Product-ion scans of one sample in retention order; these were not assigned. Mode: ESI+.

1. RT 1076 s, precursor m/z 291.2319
| 95.085 | 6 |,
| 109.101 | 11 |,
| 121.101 | 5 |,
| 123.117 | 6 |,
| 135.080 | 6 |,
| 135.117 | 15 |,
| 147.117 | 8 |,
| 149.132 | 8 |,
| 199.148 | 8 |,
| 231.210 | 7 |,
| 245.226 | 8 |,
| 255.210 | 25 |,
| 273.221 | 49 |,
| 291.228 | 100 |

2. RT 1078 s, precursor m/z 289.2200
| 109.074 | 5 |,
| 135.098 | 4 |,
| 149.108 | 5 |,
| 201.131 | 5 |,
| 215.162 | 5 |,
| 229.129 | 6 |,
| 231.246 | 5 |,
| 233.142 | 17 |,
| 243.208 | 18 |,
| 247.250 | 4 |,
| 253.185 | 12 |,
| 261.224 | 12 |,
| 271.220 | 100 |,
| 272.154 | 5 |

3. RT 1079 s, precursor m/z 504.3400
| 103.039 | 100 |,
| 104.042 | 30 |,
| 105.043 | 12 |,
| 108.044 | 7 |,
| 121.065 | 17 |,
| 122.068 | 8 |,
| 165.091 | 10 |,
| 166.094 | 9 |,
| 209.116 | 5 |,
| 233.189 | 7 |,
| 234.193 | 7 |,
| 277.216 | 5 |,
| 278.218 | 5 |,
| 279.222 | 10 |

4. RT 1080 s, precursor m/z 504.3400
| 209.083 | 5 |,
| 210.064 | 6 |,
| 235.092 | 6 |,
| 236.076 | 6 |,
| 237.094 | 3 |,
| 278.205 | 3 |,
| 279.261 | 4 |,
| 322.263 | 4 |,
| 373.235 | 39 |,
| 374.199 | 100 |,
| 375.188 | 75 |,
| 486.375 | 26 |,
| 487.348 | 37 |,
| 504.343 | 3 |

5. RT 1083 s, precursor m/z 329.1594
| 187.144 | 75 |,
| 213.211 | 12 |,
| 217.152 | 16 |,
| 251.015 | 28 |,
| 253.026 | 40 |,
| 255.232 | 24 |,
| 259.172 | 20 |,
| 269.181 | 100 |,
| 271.280 | 11 |,
| 273.036 | 55 |,
| 287.183 | 10 |,
| 301.335 | 11 |,
| 311.230 | 84 |,
| 312.329 | 32 |

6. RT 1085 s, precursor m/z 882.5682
| 184.135 | 4 |,
| 298.150 | 33 |,
| 385.326 | 12 |,
| 467.395 | 54 |,
| 499.317 | 23 |,
| 581.433 | 100 |,
| 585.503 | 6 |,
| 668.563 | 32 |,
| 669.418 | 3 |,
| 750.600 | 16 |,
| 782.568 | 58 |,
| 795.669 | 6 |,
| 864.605 | 5 |,
| 865.730 | 20 |

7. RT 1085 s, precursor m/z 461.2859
| 107.049 | 8 |,
| 135.080 | 36 |,
| 140.143 | 100 |,
| 141.147 | 14 |,
| 149.059 | 13 |,
| 321.275 | 30 |,
| 322.278 | 9 |,
| 347.291 | 15 |,
| 348.286 | 56 |,
| 349.290 | 13 |,
| 387.169 | 8 |,
| 387.217 | 7 |,
| 405.214 | 6 |,
| 446.253 | 8 |

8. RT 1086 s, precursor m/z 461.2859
| 140.170 | 13 |,
| 321.308 | 25 |,
| 322.315 | 14 |,
| 339.319 | 22 |,
| 348.319 | 100 |,
| 349.309 | 30 |,
| 387.400 | 19 |,
| 401.292 | 16 |,
| 403.365 | 15 |,
| 405.334 | 54 |,
| 425.329 | 16 |,
| 429.240 | 12 |,
| 443.380 | 93 |,
| 444.291 | 34 |

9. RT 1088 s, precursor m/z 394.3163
| 291.327 | 3 |,
| 310.245 | 1 |,
| 336.331 | 1 |,
| 362.269 | 1 |,
| 376.351 | 18 |,
| 377.297 | 100 |,
| 378.160 | 2 |

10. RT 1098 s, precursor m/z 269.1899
| 123.158 | 8 |,
| 137.119 | 6 |,
| 149.146 | 6 |,
| 163.174 | 6 |,
| 185.156 | 4 |,
| 191.152 | 5 |,
| 209.229 | 9 |,
| 213.181 | 12 |,
| 223.134 | 5 |,
| 225.279 | 6 |,
| 227.184 | 18 |,
| 233.227 | 40 |,
| 241.222 | 7 |,
| 251.193 | 100 |

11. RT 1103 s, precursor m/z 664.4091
| 156.924 | 28 |,
| 229.068 | 4 |,
| 270.989 | 26 |,
| 385.061 | 3 |,
| 524.477 | 3 |,
| 551.443 | 8 |,
| 552.458 | 5 |,
| 573.480 | 3 |,
| 607.512 | 2 |,
| 608.465 | 12 |,
| 615.310 | 100 |,
| 631.598 | 3 |,
| 646.525 | 3 |,
| 647.507 | 10 |

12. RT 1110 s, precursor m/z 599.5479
| 140.091 | 3 |,
| 348.287 | 7 |,
| 374.342 | 2 |,
| 385.322 | 1 |,
| 460.468 | 60 |,
| 461.436 | 2 |,
| 486.487 | 9 |,
| 487.488 | 100 |,
| 488.352 | 3 |,
| 541.431 | 1 |,
| 553.355 | 2 |,
| 581.400 | 2 |,
| 582.397 | 1 |

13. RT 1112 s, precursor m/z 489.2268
| 105.014 | 22 |,
| 118.992 | 18 |,
| 209.097 | 15 |,
| 229.063 | 35 |,
| 233.073 | 17 |,
| 247.062 | 19 |,
| 265.108 | 24 |,
| 293.076 | 72 |,
| 319.216 | 19 |,
| 369.220 | 82 |,
| 383.150 | 100 |,
| 407.277 | 19 |,
| 471.384 | 33 |,
| 472.450 | 24 |

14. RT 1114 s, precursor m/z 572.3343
| 124.985 | 1 |,
| 184.012 | 100 |,
| 255.212 | 7 |,
| 256.202 | 2 |,
| 460.372 | 1 |,
| 514.495 | 2 |,
| 526.518 | 2 |,
| 537.114 | 2 |,
| 553.529 | 3 |,
| 554.499 | 9 |,
| 555.493 | 7 |,
| 563.233 | 15 |,
| 563.936 | 14 |,
| 564.538 | 2 |

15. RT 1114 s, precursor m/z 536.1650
| 133.086 | 14 |,
| 149.045 | 54 |,
| 167.055 | 15 |,
| 221.084 | 11 |,
| 223.063 | 11 |,
| 239.091 | 5 |,
| 239.110 | 6 |,
| 281.051 | 60 |,
| 299.061 | 100 |,
| 326.965 | 5 |,
| 341.017 | 9 |,
| 344.976 | 21 |,
| 359.028 | 15 |,
| 415.036 | 46 |

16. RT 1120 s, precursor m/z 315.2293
| 117.048 | 34 |,
| 133.038 | 29 |,
| 149.128 | 16 |,
| 165.204 | 36 |,
| 193.224 | 17 |,
| 195.094 | 14 |,
| 209.148 | 54 |,
| 231.281 | 11 |,
| 233.187 | 18 |,
| 245.201 | 18 |,
| 259.229 | 15 |,
| 271.325 | 14 |,
| 287.315 | 11 |,
| 297.261 | 100 |

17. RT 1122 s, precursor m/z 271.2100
| 145.070 | 13 |,
| 161.105 | 5 |,
| 165.053 | 15 |,
| 197.164 | 7 |,
| 209.138 | 5 |,
| 211.203 | 5 |,
| 215.131 | 14 |,
| 225.114 | 4 |,
| 227.156 | 10 |,
| 229.144 | 10 |,
| 235.180 | 6 |,
| 243.194 | 33 |,
| 253.198 | 100 |,
| 256.268 | 9 |

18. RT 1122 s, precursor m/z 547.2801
| 99.044 | 4 |,
| 103.039 | 4 |,
| 111.044 | 3 |,
| 131.070 | 2 |,
| 133.086 | 20 |,
| 155.070 | 4 |,
| 175.096 | 2 |,
| 177.112 | 4 |,
| 184.073 | 48 |,
| 255.231 | 100 |,
| 393.319 | 2 |,
| 436.326 | 5 |,
| 462.386 | 3 |,
| 505.231 | 6 |

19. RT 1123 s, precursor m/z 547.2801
| 184.038 | 7 |,
| 255.231 | 21 |,
| 393.365 | 2 |,
| 418.288 | 2 |,
| 435.225 | 3 |,
| 436.379 | 12 |,
| 462.551 | 2 |,
| 487.377 | 2 |,
| 489.346 | 2 |,
| 505.388 | 3 |,
| 529.556 | 3 |,
| 530.470 | 21 |,
| 531.469 | 16 |,
| 539.921 | 100 |

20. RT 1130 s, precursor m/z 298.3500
| 116.131 | 4 |,
| 151.131 | 3 |,
| 210.247 | 3 |,
| 224.174 | 2 |,
| 238.243 | 6 |,
| 245.302 | 3 |,
| 249.276 | 3 |,
| 256.323 | 4 |,
| 262.191 | 6 |,
| 263.322 | 6 |,
| 270.263 | 100 |,
| 271.078 | 4 |,
| 280.253 | 57 |,
| 281.225 | 25 |

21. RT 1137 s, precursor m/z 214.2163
| 88.105 | 5 |,
| 100.054 | 8 |,
| 105.103 | 4 |,
| 114.094 | 4 |,
| 126.100 | 4 |,
| 140.040 | 5 |,
| 141.093 | 8 |,
| 157.988 | 100 |,
| 161.199 | 11 |,
| 168.194 | 13 |,
| 172.194 | 9 |,
| 196.187 | 91 |,
| 197.214 | 99 |,
| 204.775 | 8 |

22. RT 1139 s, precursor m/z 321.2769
| 123.076 | 4 |,
| 149.122 | 5 |,
| 151.164 | 5 |,
| 193.169 | 4 |,
| 209.134 | 100 |,
| 209.818 | 6 |,
| 219.236 | 4 |,
| 237.261 | 4 |,
| 245.256 | 4 |,
| 263.279 | 6 |,
| 265.223 | 6 |,
| 275.339 | 5 |,
| 285.338 | 7 |,
| 303.255 | 50 |

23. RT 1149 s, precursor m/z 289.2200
| 149.086 | 4 |,
| 163.188 | 4 |,
| 165.124 | 5 |,
| 167.148 | 4 |,
| 191.182 | 4 |,
| 215.105 | 6 |,
| 229.184 | 9 |,
| 231.159 | 4 |,
| 233.114 | 5 |,
| 243.182 | 16 |,
| 247.205 | 8 |,
| 253.230 | 7 |,
| 261.240 | 6 |,
| 271.212 | 100 |

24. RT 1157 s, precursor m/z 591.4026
| 478.464 | 4 |,
| 479.501 | 5 |,
| 515.338 | 2 |,
| 529.448 | 2 |,
| 531.445 | 6 |,
| 533.375 | 100 |,
| 534.350 | 2 |,
| 542.461 | 2 |,
| 545.426 | 2 |,
| 547.457 | 2 |,
| 555.582 | 3 |,
| 573.460 | 13 |,
| 574.525 | 47 |,
| 582.738 | 4 |

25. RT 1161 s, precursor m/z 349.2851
| 109.092 | 6 |,
| 123.135 | 12 |,
| 149.102 | 8 |,
| 151.133 | 6 |,
| 191.156 | 11 |,
| 233.110 | 8 |,
| 285.242 | 10 |,
| 289.301 | 6 |,
| 291.254 | 11 |,
| 293.229 | 7 |,
| 303.288 | 8 |,
| 313.294 | 13 |,
| 321.257 | 6 |,
| 331.295 | 100 |

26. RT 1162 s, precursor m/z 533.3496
| 390.367 | 21 |,
| 391.306 | 17 |,
| 392.305 | 57 |,
| 403.150 | 16 |,
| 421.431 | 15 |,
| 457.395 | 17 |,
| 473.379 | 20 |,
| 477.377 | 33 |,
| 489.482 | 14 |,
| 497.495 | 35 |,
| 514.447 | 22 |,
| 515.432 | 100 |,
| 516.386 | 83 |,
| 524.789 | 21 |

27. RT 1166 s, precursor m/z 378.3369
| 88.113 | 100 |,
| 251.239 | 4 |,
| 273.301 | 8 |,
| 291.259 | 4 |,
| 304.302 | 4 |,
| 318.343 | 3 |,
| 320.317 | 3 |,
| 333.344 | 3 |,
| 342.394 | 3 |,
| 343.287 | 3 |,
| 350.400 | 4 |,
| 360.390 | 34 |,
| 361.277 | 21 |,
| 363.399 | 4 |

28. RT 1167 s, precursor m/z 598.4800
| 184.054 | 100 |,
| 273.232 | 4 |,
| 291.291 | 4 |,
| 460.510 | 8 |,
| 486.885 | 3 |,
| 487.596 | 6 |,
| 513.500 | 3 |,
| 540.550 | 3 |,
| 542.261 | 4 |,
| 543.356 | 4 |,
| 563.526 | 4 |,
| 580.486 | 9 |,
| 581.459 | 12 |,
| 589.942 | 3 |

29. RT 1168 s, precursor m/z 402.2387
| 276.317 | 7 |,
| 318.298 | 100 |,
| 325.323 | 7 |,
| 343.243 | 6 |,
| 344.195 | 7 |,
| 345.232 | 5 |,
| 357.316 | 11 |,
| 358.392 | 4 |,
| 365.445 | 5 |,
| 367.325 | 7 |,
| 373.383 | 5 |,
| 383.434 | 20 |,
| 384.348 | 56 |,
| 385.335 | 51 |

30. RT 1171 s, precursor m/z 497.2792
| 103.039 | 1 |,
| 184.073 | 12 |,
| 185.076 | 3 |,
| 227.200 | 4 |,
| 228.203 | 4 |,
| 385.154 | 1 |,
| 441.215 | 17 |,
| 497.277 | 100 |

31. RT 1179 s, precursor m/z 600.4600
| 301.328 | 2 |,
| 309.267 | 2 |,
| 415.288 | 5 |,
| 460.499 | 7 |,
| 461.491 | 4 |,
| 486.527 | 2 |,
| 487.536 | 14 |,
| 488.543 | 8 |,
| 495.465 | 1 |,
| 582.506 | 4 |,
| 583.517 | 100 |,
| 584.282 | 3 |,
| 591.821 | 1 |

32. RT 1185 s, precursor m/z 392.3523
| 98.096 | 13 |,
| 114.091 | 7 |,
| 115.099 | 8 |,
| 128.107 | 61 |,
| 130.086 | 9 |,
| 131.094 | 7 |,
| 156.138 | 55 |,
| 203.106 | 8 |,
| 207.112 | 25 |,
| 224.138 | 13 |,
| 261.221 | 11 |,
| 308.196 | 100 |,
| 374.242 | 33 |,
| 374.300 | 7 |

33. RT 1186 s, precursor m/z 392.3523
| 102.071 | 11 |,
| 113.057 | 2 |,
| 149.016 | 4 |,
| 150.045 | 2 |,
| 156.152 | 2 |,
| 167.034 | 2 |,
| 266.209 | 2 |,
| 279.141 | 3 |,
| 280.243 | 6 |,
| 291.277 | 3 |,
| 308.173 | 12 |,
| 334.351 | 2 |,
| 374.271 | 100 |,
| 375.227 | 18 |

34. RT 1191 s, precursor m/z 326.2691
| 95.086 | 1 |,
| 97.101 | 1 |,
| 109.101 | 1 |,
| 183.101 | 1 |,
| 270.170 | 1 |,
| 284.294 | 22 |,
| 298.310 | 100 |

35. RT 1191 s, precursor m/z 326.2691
| 183.060 | 100 |,
| 183.918 | 3 |,
| 225.258 | 1 |,
| 266.094 | 1 |,
| 267.329 | 2 |,
| 269.228 | 2 |,
| 270.246 | 4 |,
| 284.276 | 11 |,
| 290.337 | 1 |,
| 291.295 | 5 |,
| 294.307 | 2 |,
| 298.322 | 76 |,
| 308.264 | 18 |,
| 309.274 | 25 |

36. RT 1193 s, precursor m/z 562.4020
| 291.203 | 8 |,
| 391.922 | 8 |,
| 417.128 | 19 |,
| 418.294 | 32 |,
| 419.359 | 28 |,
| 432.692 | 9 |,
| 495.805 | 14 |,
| 504.482 | 17 |,
| 527.460 | 10 |,
| 530.563 | 10 |,
| 543.543 | 10 |,
| 544.471 | 93 |,
| 545.486 | 100 |,
| 553.514 | 69 |

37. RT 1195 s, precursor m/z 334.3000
| 83.054 | 8 |,
| 99.136 | 4 |,
| 111.107 | 5 |,
| 113.086 | 37 |,
| 123.163 | 5 |,
| 131.087 | 100 |,
| 169.136 | 3 |,
| 212.262 | 7 |,
| 278.204 | 4 |,
| 288.349 | 4 |,
| 296.346 | 5 |,
| 299.253 | 4 |,
| 316.293 | 26 |,
| 317.249 | 17 |

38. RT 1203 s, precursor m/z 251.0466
| 123.092 | 14 |,
| 137.173 | 5 |,
| 149.170 | 10 |,
| 151.099 | 5 |,
| 175.134 | 9 |,
| 177.205 | 7 |,
| 181.158 | 8 |,
| 193.173 | 15 |,
| 205.229 | 12 |,
| 207.208 | 6 |,
| 209.176 | 37 |,
| 215.250 | 12 |,
| 233.165 | 100 |,
| 234.187 | 6 |

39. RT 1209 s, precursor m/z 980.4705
| 103.039 | 66 |,
| 133.086 | 26 |,
| 135.080 | 11 |,
| 147.064 | 4 |,
| 209.115 | 4 |,
| 227.083 | 11 |,
| 264.213 | 4 |,
| 282.252 | 5 |,
| 287.142 | 3 |,
| 309.277 | 26 |,
| 325.183 | 6 |,
| 493.257 | 4 |,
| 716.897 | 3 |,
| 980.459 | 100 |

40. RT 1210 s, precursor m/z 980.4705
| 227.142 | 9 |,
| 309.364 | 6 |,
| 493.351 | 100 |,
| 511.350 | 27 |,
| 737.564 | 7 |,
| 777.525 | 74 |,
| 781.631 | 8 |,
| 795.466 | 59 |,
| 796.071 | 3 |,
| 928.243 | 3 |,
| 962.080 | 5 |,
| 962.862 | 6 |,
| 963.705 | 8 |,
| 964.385 | 6 |

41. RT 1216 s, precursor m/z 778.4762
| 156.963 | 72 |,
| 229.076 | 16 |,
| 271.008 | 100 |,
| 385.307 | 11 |,
| 457.324 | 7 |,
| 499.292 | 5 |,
| 511.445 | 14 |,
| 573.486 | 5 |,
| 593.488 | 7 |,
| 687.367 | 9 |,
| 728.413 | 6 |,
| 729.450 | 96 |,
| 760.646 | 9 |,
| 761.603 | 34 |

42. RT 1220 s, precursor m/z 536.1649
| 149.044 | 50 |,
| 167.055 | 15 |,
| 184.073 | 3 |,
| 221.083 | 11 |,
| 223.063 | 11 |,
| 225.042 | 4 |,
| 239.094 | 7 |,
| 281.050 | 62 |,
| 299.061 | 100 |,
| 326.965 | 5 |,
| 341.017 | 9 |,
| 344.975 | 20 |,
| 359.028 | 16 |,
| 415.035 | 47 |

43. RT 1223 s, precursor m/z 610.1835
| 149.044 | 46 |,
| 167.055 | 13 |,
| 184.073 | 8 |,
| 221.084 | 49 |,
| 225.042 | 8 |,
| 239.094 | 32 |,
| 266.998 | 12 |,
| 281.050 | 28 |,
| 285.009 | 100 |,
| 299.061 | 45 |,
| 344.975 | 17 |,
| 355.069 | 78 |,
| 400.984 | 24 |,
| 418.994 | 16 |

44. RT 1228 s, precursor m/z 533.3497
| 255.256 | 21 |,
| 403.358 | 14 |,
| 421.449 | 22 |,
| 457.460 | 8 |,
| 459.426 | 10 |,
| 473.398 | 25 |,
| 475.512 | 19 |,
| 477.350 | 27 |,
| 497.495 | 14 |,
| 501.455 | 16 |,
| 514.533 | 8 |,
| 515.480 | 100 |,
| 516.459 | 51 |,
| 525.045 | 58 |

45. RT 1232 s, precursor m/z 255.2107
| 145.088 | 11 |,
| 159.095 | 25 |,
| 171.181 | 22 |,
| 173.090 | 46 |,
| 185.099 | 28 |,
| 195.098 | 33 |,
| 199.142 | 87 |,
| 209.212 | 10 |,
| 213.198 | 35 |,
| 219.155 | 20 |,
| 223.247 | 17 |,
| 227.168 | 15 |,
| 237.181 | 100 |,
| 238.209 | 9 |

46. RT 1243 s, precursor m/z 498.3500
| 104.107 | 48 |,
| 105.110 | 15 |,
| 106.111 | 3 |,
| 184.073 | 100 |,
| 185.076 | 42 |,
| 186.077 | 30 |,
| 258.110 | 1 |,
| 315.279 | 3 |,
| 421.266 | 1 |,
| 442.220 | 5 |,
| 480.333 | 10 |

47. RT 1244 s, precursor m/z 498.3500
| 104.056 | 5 |,
| 105.076 | 2 |,
| 184.019 | 24 |,
| 185.030 | 10 |,
| 186.036 | 5 |,
| 441.277 | 1 |,
| 442.299 | 2 |,
| 478.395 | 4 |,
| 479.389 | 48 |,
| 480.390 | 100 |,
| 481.304 | 3 |

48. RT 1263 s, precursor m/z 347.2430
| 165.115 | 3 |,
| 193.095 | 5 |,
| 225.156 | 10 |,
| 235.090 | 17 |,
| 289.285 | 4 |,
| 291.125 | 100 |,
| 291.765 | 3 |,
| 301.346 | 3 |,
| 305.221 | 3 |,
| 311.315 | 5 |,
| 315.280 | 3 |,
| 319.248 | 5 |,
| 329.253 | 58 |,
| 330.298 | 6 |

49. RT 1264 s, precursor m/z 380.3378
| 224.224 | 1 |,
| 235.195 | 1 |,
| 238.222 | 2 |,
| 252.302 | 2 |,
| 254.227 | 1 |,
| 306.329 | 1 |,
| 320.380 | 1 |,
| 334.414 | 2 |,
| 348.375 | 3 |,
| 352.423 | 2 |,
| 362.361 | 36 |,
| 363.326 | 100 |,
| 364.179 | 1 |,
| 380.338 | 10 |

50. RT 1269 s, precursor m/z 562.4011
| 392.087 | 21 |,
| 454.662 | 12 |,
| 475.482 | 13 |,
| 485.235 | 13 |,
| 499.525 | 20 |,
| 503.484 | 17 |,
| 504.482 | 17 |,
| 527.439 | 17 |,
| 530.400 | 20 |,
| 543.827 | 30 |,
| 544.676 | 100 |,
| 545.448 | 29 |,
| 550.568 | 13 |,
| 553.952 | 12 |

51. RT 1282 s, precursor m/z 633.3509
| 100.076 | 6 |,
| 123.117 | 27 |,
| 136.052 | 24 |,
| 159.065 | 5 |,
| 202.107 | 5 |,
| 216.122 | 100 |,
| 218.130 | 7 |,
| 242.138 | 5 |,
| 383.253 | 14 |,
| 419.230 | 61 |,
| 539.331 | 4 |,
| 570.350 | 8 |,
| 597.373 | 6 |,
| 633.349 | 52 |

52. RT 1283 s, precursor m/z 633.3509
| 216.117 | 17 |,
| 298.345 | 2 |,
| 383.309 | 6 |,
| 419.293 | 45 |,
| 445.338 | 2 |,
| 501.466 | 2 |,
| 567.472 | 6 |,
| 570.535 | 2 |,
| 573.422 | 3 |,
| 575.582 | 2 |,
| 597.487 | 100 |,
| 598.444 | 3 |,
| 615.531 | 4 |,
| 616.589 | 4 |

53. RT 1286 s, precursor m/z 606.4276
| 184.141 | 37 |,
| 265.324 | 39 |,
| 266.318 | 16 |,
| 309.353 | 22 |,
| 466.698 | 14 |,
| 493.559 | 47 |,
| 494.605 | 45 |,
| 546.501 | 13 |,
| 551.230 | 20 |,
| 588.499 | 100 |,
| 589.582 | 45 |,
| 595.006 | 46 |,
| 595.823 | 18 |,
| 597.946 | 28 |

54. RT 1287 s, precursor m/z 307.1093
| 163.144 | 4 |,
| 165.142 | 4 |,
| 181.181 | 5 |,
| 195.119 | 5 |,
| 205.236 | 4 |,
| 209.228 | 4 |,
| 223.161 | 8 |,
| 237.140 | 7 |,
| 249.238 | 4 |,
| 251.040 | 100 |,
| 261.301 | 9 |,
| 271.245 | 8 |,
| 289.226 | 59 |,
| 290.193 | 4 |

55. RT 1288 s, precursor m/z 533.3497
| 123.117 | 3 |,
| 125.882 | 3 |,
| 133.085 | 5 |,
| 143.107 | 2 |,
| 146.981 | 3 |,
| 255.231 | 100 |,
| 322.137 | 2 |,
| 365.115 | 3 |,
| 376.814 | 2 |,
| 392.286 | 4 |,
| 421.177 | 10 |,
| 421.310 | 3 |,
| 454.096 | 2 |,
| 473.361 | 3 |

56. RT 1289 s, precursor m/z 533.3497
| 255.174 | 95 |,
| 392.368 | 12 |,
| 421.292 | 18 |,
| 457.483 | 10 |,
| 459.043 | 11 |,
| 473.399 | 11 |,
| 475.426 | 19 |,
| 477.377 | 27 |,
| 497.425 | 14 |,
| 514.578 | 13 |,
| 515.432 | 100 |,
| 516.457 | 38 |,
| 524.332 | 14 |,
| 525.021 | 12 |

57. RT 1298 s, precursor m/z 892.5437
| 229.067 | 21 |,
| 270.101 | 7 |,
| 271.093 | 100 |,
| 385.251 | 14 |,
| 457.335 | 13 |,
| 499.358 | 8 |,
| 544.421 | 11 |,
| 571.418 | 11 |,
| 679.500 | 55 |,
| 687.494 | 7 |,
| 801.588 | 8 |,
| 842.762 | 9 |,
| 843.574 | 40 |,
| 875.701 | 13 |

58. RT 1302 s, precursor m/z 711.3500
| 103.039 | 5 |,
| 140.143 | 4 |,
| 184.073 | 10 |,
| 255.231 | 8 |,
| 283.263 | 9 |,
| 313.120 | 6 |,
| 367.168 | 4 |,
| 369.181 | 27 |,
| 417.223 | 5 |,
| 443.239 | 12 |,
| 541.169 | 4 |,
| 597.236 | 54 |,
| 653.297 | 100 |,
| 678.407 | 35 |

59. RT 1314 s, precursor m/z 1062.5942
| 269.255 | 14 |,
| 777.556 | 12 |,
| 778.294 | 7 |,
| 794.038 | 6 |,
| 877.751 | 22 |,
| 913.888 | 6 |,
| 930.734 | 12 |,
| 962.707 | 18 |,
| 977.755 | 7 |,
| 1000.093 | 7 |,
| 1031.254 | 9 |,
| 1043.689 | 6 |,
| 1044.854 | 29 |,
| 1045.808 | 100 |

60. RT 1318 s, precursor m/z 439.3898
| 251.176 | 4 |,
| 307.241 | 4 |,
| 317.236 | 8 |,
| 351.361 | 13 |,
| 365.256 | 5 |,
| 379.195 | 20 |,
| 381.285 | 14 |,
| 383.310 | 23 |,
| 393.441 | 7 |,
| 403.401 | 14 |,
| 407.490 | 8 |,
| 411.354 | 6 |,
| 421.356 | 100 |,
| 422.344 | 35 |

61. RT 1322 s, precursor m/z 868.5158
| 202.098 | 8 |,
| 216.094 | 35 |,
| 298.180 | 27 |,
| 324.195 | 10 |,
| 371.242 | 100 |,
| 416.256 | 5 |,
| 453.320 | 61 |,
| 499.360 | 58 |,
| 571.388 | 16 |,
| 581.449 | 39 |,
| 654.497 | 74 |,
| 699.484 | 11 |,
| 736.572 | 19 |,
| 821.608 | 41 |

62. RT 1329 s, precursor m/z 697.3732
| 103.039 | 12 |,
| 133.086 | 4 |,
| 197.071 | 4 |,
| 255.231 | 22 |,
| 256.234 | 16 |,
| 269.247 | 5 |,
| 270.250 | 6 |,
| 369.181 | 35 |,
| 433.152 | 10 |,
| 555.255 | 3 |,
| 583.256 | 16 |,
| 611.324 | 57 |,
| 621.308 | 3 |,
| 639.319 | 100 |

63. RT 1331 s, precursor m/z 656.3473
| 103.039 | 20 |,
| 133.086 | 24 |,
| 177.111 | 7 |,
| 199.132 | 24 |,
| 215.127 | 7 |,
| 255.231 | 69 |,
| 269.247 | 100 |,
| 325.181 | 5 |,
| 370.185 | 4 |,
| 473.320 | 9 |,
| 527.366 | 5 |,
| 541.360 | 4 |,
| 544.188 | 6 |,
| 600.249 | 17 |

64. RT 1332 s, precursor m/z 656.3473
| 515.541 | 7 |,
| 544.356 | 4 |,
| 581.451 | 13 |,
| 582.497 | 4 |,
| 598.686 | 8 |,
| 599.524 | 5 |,
| 600.384 | 14 |,
| 607.435 | 5 |,
| 611.704 | 5 |,
| 621.351 | 4 |,
| 637.663 | 3 |,
| 638.549 | 33 |,
| 639.492 | 100 |,
| 640.327 | 4 |

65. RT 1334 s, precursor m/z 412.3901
| 269.157 | 9 |,
| 290.270 | 7 |,
| 298.361 | 6 |,
| 348.396 | 35 |,
| 349.394 | 21 |,
| 352.405 | 11 |,
| 354.356 | 6 |,
| 366.408 | 8 |,
| 367.392 | 6 |,
| 376.379 | 6 |,
| 377.450 | 5 |,
| 394.357 | 59 |,
| 395.326 | 100 |,
| 396.164 | 4 |

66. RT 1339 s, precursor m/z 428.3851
| 208.983 | 17 |,
| 269.305 | 21 |,
| 270.244 | 18 |,
| 285.210 | 10 |,
| 318.940 | 100 |,
| 341.019 | 50 |,
| 343.199 | 9 |,
| 365.403 | 18 |,
| 368.308 | 8 |,
| 383.438 | 17 |,
| 392.445 | 8 |,
| 393.282 | 16 |,
| 410.350 | 87 |,
| 411.399 | 99 |

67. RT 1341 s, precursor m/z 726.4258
| 611.317 | 2 |,
| 627.672 | 4 |,
| 628.658 | 4 |,
| 639.408 | 100 |,
| 640.437 | 4 |,
| 666.437 | 5 |,
| 667.583 | 3 |,
| 677.352 | 3 |,
| 690.801 | 2 |,
| 691.549 | 3 |,
| 707.876 | 2 |,
| 708.731 | 4 |,
| 709.636 | 12 |,
| 717.273 | 2 |

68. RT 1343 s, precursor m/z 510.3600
| 104.070 | 1 |,
| 184.013 | 24 |,
| 367.305 | 4 |,
| 368.305 | 3 |,
| 369.332 | 19 |,
| 465.433 | 1 |,
| 475.424 | 1 |,
| 492.407 | 100 |,
| 493.399 | 15 |,
| 501.816 | 1 |

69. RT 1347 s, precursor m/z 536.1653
| 116.107 | 31 |,
| 123.117 | 6 |,
| 149.044 | 48 |,
| 167.055 | 15 |,
| 221.084 | 11 |,
| 223.063 | 10 |,
| 227.200 | 6 |,
| 239.094 | 5 |,
| 281.051 | 60 |,
| 299.061 | 100 |,
| 341.017 | 6 |,
| 344.975 | 23 |,
| 359.028 | 15 |,
| 415.035 | 43 |

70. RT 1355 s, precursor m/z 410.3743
| 280.198 | 6 |,
| 281.203 | 5 |,
| 350.225 | 10 |,
| 351.327 | 8 |,
| 352.346 | 100 |,
| 353.271 | 5 |,
| 354.262 | 6 |,
| 369.254 | 9 |,
| 374.412 | 12 |,
| 375.375 | 7 |,
| 378.438 | 5 |,
| 391.393 | 21 |,
| 392.396 | 86 |,
| 393.321 | 31 |

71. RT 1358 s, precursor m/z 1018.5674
| 283.235 | 48 |,
| 393.383 | 4 |,
| 493.471 | 11 |,
| 549.438 | 9 |,
| 675.277 | 5 |,
| 719.596 | 12 |,
| 776.883 | 6 |,
| 777.541 | 25 |,
| 833.578 | 26 |,
| 875.645 | 4 |,
| 936.567 | 4 |,
| 958.885 | 6 |,
| 1000.750 | 16 |,
| 1001.783 | 100 |

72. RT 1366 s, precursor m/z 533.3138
| 420.440 | 10 |,
| 421.452 | 26 |,
| 457.242 | 11 |,
| 473.503 | 26 |,
| 474.384 | 27 |,
| 475.456 | 27 |,
| 477.460 | 14 |,
| 487.565 | 15 |,
| 489.502 | 12 |,
| 497.492 | 36 |,
| 515.516 | 100 |,
| 516.505 | 35 |,
| 524.396 | 19 |,
| 525.195 | 11 |

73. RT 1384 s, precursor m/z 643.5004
| 309.275 | 2 |,
| 377.299 | 2 |,
| 378.286 | 5 |,
| 445.382 | 13 |,
| 475.379 | 5 |,
| 489.500 | 4 |,
| 501.402 | 4 |,
| 531.435 | 100 |,
| 532.136 | 3 |,
| 557.513 | 19 |,
| 587.580 | 2 |,
| 613.557 | 4 |,
| 625.578 | 4 |,
| 634.844 | 4 |

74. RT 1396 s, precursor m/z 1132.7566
| 99.044 | 4 |,
| 106.886 | 1 |,
| 111.044 | 4 |,
| 131.070 | 2 |,
| 133.086 | 10 |,
| 137.060 | 1 |,
| 155.070 | 4 |,
| 171.137 | 16 |,
| 177.112 | 1 |,
| 199.168 | 9 |,
| 227.200 | 18 |,
| 309.278 | 100 |,
| 353.305 | 2 |,
| 1106.358 | 1 |

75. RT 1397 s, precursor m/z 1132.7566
| 309.261 | 33 |,
| 335.310 | 1 |,
| 353.274 | 3 |,
| 441.504 | 2 |,
| 525.434 | 1 |,
| 569.461 | 2 |,
| 657.542 | 1 |,
| 745.712 | 1 |,
| 807.611 | 4 |,
| 1027.788 | 1 |,
| 1071.972 | 3 |,
| 1115.150 | 11 |,
| 1115.881 | 100 |,
| 1116.732 | 2 |

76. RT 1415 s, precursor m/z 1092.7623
| 309.327 | 46 |,
| 335.369 | 4 |,
| 353.371 | 7 |,
| 397.401 | 2 |,
| 441.362 | 6 |,
| 485.511 | 3 |,
| 529.496 | 2 |,
| 573.449 | 3 |,
| 617.498 | 2 |,
| 705.665 | 2 |,
| 767.574 | 3 |,
| 987.812 | 2 |,
| 1031.861 | 4 |,
| 1075.843 | 100 |

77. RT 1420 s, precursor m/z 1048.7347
| 309.284 | 45 |,
| 335.329 | 4 |,
| 353.294 | 6 |,
| 397.371 | 2 |,
| 441.378 | 6 |,
| 485.440 | 2 |,
| 529.345 | 2 |,
| 573.423 | 2 |,
| 661.574 | 2 |,
| 723.527 | 3 |,
| 987.876 | 2 |,
| 1030.494 | 2 |,
| 1031.809 | 100 |,
| 1032.496 | 3 |

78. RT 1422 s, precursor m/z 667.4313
| 467.543 | 12 |,
| 481.421 | 14 |,
| 517.426 | 72 |,
| 546.965 | 12 |,
| 554.532 | 13 |,
| 604.617 | 13 |,
| 607.504 | 30 |,
| 608.929 | 12 |,
| 609.581 | 88 |,
| 618.171 | 26 |,
| 632.542 | 46 |,
| 635.548 | 33 |,
| 649.588 | 100 |,
| 650.607 | 76 |

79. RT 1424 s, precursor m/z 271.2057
| 147.046 | 95 |,
| 173.148 | 5 |,
| 189.152 | 5 |,
| 197.157 | 6 |,
| 201.219 | 4 |,
| 211.140 | 44 |,
| 213.187 | 6 |,
| 215.147 | 13 |,
| 229.193 | 100 |,
| 235.237 | 5 |,
| 239.290 | 5 |,
| 243.307 | 6 |,
| 253.219 | 74 |,
| 254.169 | 6 |

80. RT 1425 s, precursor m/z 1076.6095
| 235.077 | 3 |,
| 283.209 | 100 |,
| 287.147 | 3 |,
| 327.361 | 6 |,
| 375.248 | 2 |,
| 415.318 | 4 |,
| 593.407 | 4 |,
| 791.678 | 4 |,
| 793.550 | 2 |,
| 849.070 | 3 |,
| 877.606 | 2 |,
| 1044.626 | 3 |,
| 1058.779 | 4 |,
| 1059.803 | 54 |

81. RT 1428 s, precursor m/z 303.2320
| 149.030 | 2 |,
| 173.137 | 3 |,
| 201.147 | 100 |,
| 205.203 | 1 |,
| 219.144 | 10 |,
| 285.337 | 11 |

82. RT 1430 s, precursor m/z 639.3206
| 369.193 | 11 |,
| 433.209 | 3 |,
| 527.256 | 2 |,
| 583.337 | 28 |,
| 611.388 | 100 |,
| 612.077 | 5 |,
| 621.417 | 5 |

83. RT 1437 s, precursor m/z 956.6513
| 309.300 | 40 |,
| 309.983 | 2 |,
| 335.379 | 1 |,
| 353.333 | 2 |,
| 441.414 | 2 |,
| 525.408 | 1 |,
| 569.552 | 2 |,
| 613.544 | 2 |,
| 631.502 | 2 |,
| 851.714 | 1 |,
| 895.792 | 2 |,
| 939.154 | 10 |,
| 939.770 | 100 |,
| 940.418 | 3 |

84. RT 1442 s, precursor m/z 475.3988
| 209.175 | 3 |,
| 321.339 | 25 |,
| 322.244 | 1 |,
| 363.354 | 100 |,
| 364.246 | 5 |,
| 401.316 | 1 |,
| 403.449 | 9 |,
| 419.259 | 31 |,
| 457.452 | 7 |,
| 458.331 | 1 |,
| 460.468 | 21 |

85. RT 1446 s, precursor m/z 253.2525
| 71.044 | 17 |,
| 81.033 | 14 |,
| 83.116 | 16 |,
| 95.087 | 23 |,
| 97.123 | 16 |,
| 109.100 | 26 |,
| 123.074 | 29 |,
| 137.081 | 16 |,
| 151.122 | 17 |,
| 207.236 | 12 |,
| 211.182 | 12 |,
| 217.193 | 16 |,
| 235.164 | 84 |,
| 253.249 | 100 |

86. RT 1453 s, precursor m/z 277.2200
| 95.085 | 5 |,
| 111.117 | 5 |,
| 119.049 | 8 |,
| 123.044 | 3 |,
| 135.080 | 20 |,
| 137.059 | 16 |,
| 137.132 | 6 |,
| 147.080 | 47 |,
| 149.059 | 5 |,
| 149.096 | 6 |,
| 151.075 | 56 |,
| 161.096 | 7 |,
| 165.091 | 100 |,
| 175.111 | 11 |

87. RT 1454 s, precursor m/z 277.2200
| 135.068 | 21 |,
| 137.181 | 12 |,
| 149.137 | 25 |,
| 151.045 | 68 |,
| 161.209 | 18 |,
| 163.115 | 17 |,
| 165.092 | 51 |,
| 175.142 | 61 |,
| 189.139 | 11 |,
| 193.234 | 12 |,
| 203.048 | 24 |,
| 219.183 | 11 |,
| 221.152 | 21 |,
| 259.228 | 100 |

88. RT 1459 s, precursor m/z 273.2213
| 127.095 | 11 |,
| 147.128 | 12 |,
| 149.087 | 8 |,
| 159.102 | 6 |,
| 163.210 | 4 |,
| 165.119 | 6 |,
| 167.116 | 4 |,
| 191.145 | 8 |,
| 201.198 | 4 |,
| 217.146 | 10 |,
| 227.164 | 6 |,
| 245.221 | 30 |,
| 255.190 | 100 |,
| 256.174 | 7 |

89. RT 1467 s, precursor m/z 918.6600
| 90.063 | 3 |,
| 95.085 | 2 |,
| 131.070 | 2 |,
| 133.086 | 26 |,
| 134.089 | 5 |,
| 177.112 | 4 |,
| 283.262 | 2 |,
| 309.278 | 100 |,
| 310.281 | 96 |,
| 311.284 | 38 |,
| 335.294 | 2 |,
| 353.304 | 2 |,
| 354.308 | 2 |,
| 831.580 | 2 |

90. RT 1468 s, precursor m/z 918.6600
| 309.255 | 22 |,
| 310.264 | 21 |,
| 311.268 | 9 |,
| 353.307 | 2 |,
| 354.371 | 3 |,
| 355.310 | 2 |,
| 442.411 | 3 |,
| 443.431 | 2 |,
| 592.567 | 1 |,
| 831.729 | 2 |,
| 857.762 | 2 |,
| 900.880 | 12 |,
| 901.729 | 100 |,
| 902.389 | 3 |

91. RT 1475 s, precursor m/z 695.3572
| 102.128 | 100 |,
| 115.075 | 7 |,
| 181.025 | 19 |,
| 184.073 | 43 |,
| 185.077 | 6 |,
| 215.048 | 5 |,
| 271.109 | 7 |,
| 283.107 | 5 |,
| 283.262 | 4 |,
| 311.294 | 12 |,
| 313.119 | 15 |,
| 369.182 | 35 |,
| 583.218 | 7 |,
| 639.279 | 6 |

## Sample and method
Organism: Homo sapiens
Acquired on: LTQ Orbitrap Velos
Preparation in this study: MPLEx chloroform/methanol extraction of cells, lipid (organic) phase dried; LC-MS/MS lipidomics in positive mode on a C18 HSS T3 column, LTQ Orbitrap Velos.
Sample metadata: material: primary lung fibroblasts; treatment: icMERS-CoV infection; time: 24 h; method: lipidomics LC-MS/MS, HSST3 column, positive mode
Title: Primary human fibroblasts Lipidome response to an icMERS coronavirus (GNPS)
